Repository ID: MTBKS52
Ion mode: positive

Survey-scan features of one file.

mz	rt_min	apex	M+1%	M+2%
601.545	16.95	2.8e1	-	-
712.678	16.95	2.3e1	-	-
652.664	16.96	4.7e1	-	-
690.681	16.96	4.3e1	-	-
605.583	16.96	4.3e1	-	-
512.509	16.96	4.2e1	-	-
617.584	16.96	4.1e1	-	-
673.637	16.96	2.8e1	-	-
714.695	16.96	2.1e1	-	-
705.691	16.96	1.9e1	-	-
673.887	16.96	1.8e1	-	-
327.250	16.96	1.7e1	-	-
399.311	16.97	4.1e1	-	-
651.662	16.97	3.4e1	-	-
505.449	16.97	1.9e1	-	-
703.702	16.97	1.8e1	-	-
456.454	16.97	1.3e1	-	-
566.885	16.98	5.0e1	-	-
635.626	16.98	4.9e1	-	-
525.519	16.98	3.6e1	-	-
809.864	16.98	1.4e1	-	-
643.599	16.99	3.1e1	-	-
102.093	16.99	2.7e1	-	-
717.232	16.99	2.5e1	-	-
521.475	16.99	2.2e1	-	-
634.866	17.00	4.5e1	-	-
716.233	17.00	3.3e1	-	-
563.533	17.00	3.0e1	-	-
141.960	17.00	1.6e1	-	-
678.679	17.01	6.3e1	-	-
626.549	17.01	3.1e1	-	-
517.437	17.01	2.2e1	-	-
698.664	17.01	4.9e1	-	-
498.500	17.01	3.6e1	-	-
284.183	17.01	3.0e1	-	-
600.546	17.02	4.4e1	-	-
572.509	17.02	4.1e1	-	-
484.476	17.02	3.8e1	-	-
692.701	17.02	3.1e1	-	-
838.840	17.02	2.8e1	-	-
